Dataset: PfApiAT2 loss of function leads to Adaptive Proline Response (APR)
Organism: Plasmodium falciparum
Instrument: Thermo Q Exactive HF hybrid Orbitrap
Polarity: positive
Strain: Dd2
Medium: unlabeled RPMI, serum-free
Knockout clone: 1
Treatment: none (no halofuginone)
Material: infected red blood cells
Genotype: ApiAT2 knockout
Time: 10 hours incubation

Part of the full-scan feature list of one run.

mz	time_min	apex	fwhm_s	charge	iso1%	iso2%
74.096	8.88	2.5e7	2	-	-	-
230.113	8.89	1.2e7	4	1	14	1
146.117	8.91	6.1e7	4	1	7	-
74.096	8.94	2.6e7	1	-	-	-
125.986	8.94	9.9e6	14	-	-	-
167.013	8.94	5.1e6	7	1	5	-
74.096	8.96	2.4e7	1	-	-	-
74.096	8.97	2.5e7	3	-	-	-
84.960	8.97	3.4e6	4	-	-	-
162.112	8.99	1.6e8	5	1	8	1
188.128	8.99	5.5e6	5	1	9	-
74.096	9.02	2.4e7	3	-	-	-
167.013	9.04	3.5e6	13	-	-	-
131.118	9.09	3.9e7	3	1	6	-
118.086	9.12	2.4e8	5	1	5	-
140.068	9.12	4.1e6	4	1	5	-
177.134	9.13	3.3e6	7	1	7	-
125.986	9.14	4.6e6	7	-	-	-
74.096	9.17	2.5e7	3	-	-	-
119.090	9.17	6.6e6	2	-	-	-
74.096	9.18	2.5e7	2	1	5	-
158.027	9.19	7.1e6	28	-	-	-
74.096	9.22	2.5e7	3	-	-	-
74.096	9.24	2.4e7	1	-	-	-
74.096	9.28	2.5e7	7	1	0	-
158.027	9.31	6.5e6	3	-	-	-
176.122	9.32	1.2e7	6	1	2	-
175.119	9.34	1.9e8	6	-	-	-
144.102	9.34	1.2e7	2	-	-	-
156.077	9.34	3.6e6	2	-	-	-
123.056	9.36	5.1e6	3	-	-	-
156.077	9.37	1.2e7	2	-	-	-
664.115	9.37	5.4e6	6	1	25	7
318.213	9.37	4.8e6	4	1	15	1
118.086	9.37	4.0e6	2	-	-	-
158.027	9.39	6.6e6	2	-	-	-
144.102	9.39	6.2e7	4	1	7	-
156.077	9.40	2.5e7	2	-	-	-
74.096	9.40	2.2e7	2	-	-	-
74.096	9.43	2.2e7	2	-	-	-
156.077	9.43	2.9e7	5	1	7	1
133.097	9.43	4.7e6	5	-	-	-
116.071	9.44	7.7e6	5	1	6	-
118.086	9.44	3.4e6	5	-	-	-
72.081	9.44	8.0e6	2	-	-	-
74.096	9.47	2.2e7	5	1	0	-
72.081	9.47	1.6e7	2	1	6	-
89.107	9.47	4.7e6	2	-	-	-
118.086	9.47	3.6e6	1	-	-	-
72.081	9.48	1.9e7	2	1	5	-
89.107	9.49	7.0e6	1	-	-	-
72.081	9.49	2.6e7	2	1	5	-
72.081	9.50	2.8e7	1	1	5	-
86.096	9.50	3.6e6	2	1	6	-
123.055	9.50	4.4e6	2	-	-	-
86.096	9.51	3.4e6	2	1	7	-
72.081	9.52	4.9e7	1	1	0	-
89.107	9.52	1.4e7	2	-	-	-
130.086	9.53	2.4e7	2	-	-	-
156.077	9.53	2.1e7	2	-	-	-
72.081	9.53	6.2e7	3	1	0	-
189.134	9.53	4.6e6	4	1	9	-
123.056	9.53	4.2e6	2	-	-	-
147.113	9.55	6.2e7	4	1	7	-
130.086	9.55	3.2e7	2	1	6	-
89.107	9.55	1.7e7	3	1	4	-
130.086	9.57	3.1e7	2	1	6	-
309.165	9.57	1.1e7	6	1	13	2
384.187	9.57	4.6e6	8	1	19	-
123.056	9.57	4.4e6	5	-	-	-
148.116	9.57	4.0e6	3	1	7	-
246.181	9.58	3.6e6	4	1	14	-
89.107	9.59	9.0e6	4	-	-	-
158.027	9.60	6.8e6	3	-	-	-
213.098	9.62	2.3e7	5	1	9	-
158.027	9.63	6.7e6	2	-	-	-
74.096	9.63	2.1e7	3	-	-	-
156.077	9.65	3.8e6	1	-	-	-
74.096	9.66	2.1e7	1	-	-	-
74.096	9.67	2.5e7	2	-	-	-
229.154	9.67	7.2e6	5	1	12	1
74.096	9.71	2.3e7	3	-	-	-
72.081	9.71	8.3e6	1	-	-	-
72.081	9.74	6.4e6	3	-	-	-
74.096	9.76	2.4e7	3	1	4	-
74.096	9.77	2.4e7	4	1	5	-
72.081	9.79	4.5e6	2	-	-	-
158.027	9.81	7.1e6	11	-	-	-
234.181	9.83	1.3e7	5	1	10	1
265.111	9.88	8.0e7	5	1	12	4
122.072	9.88	2.4e7	5	-	-	-
144.048	9.88	8.1e6	5	1	6	5
74.096	9.92	2.4e7	2	-	-	-
188.175	9.93	3.9e7	8	1	9	-
203.150	9.94	1.2e7	5	1	9	-
74.096	9.95	2.3e7	1	-	-	-
74.096	9.96	2.3e7	1	-	-	-
74.096	9.98	2.2e7	2	-	-	-
158.027	10.08	7.2e6	28	-	-	-
241.154	10.09	5.0e6	23	1	14	1
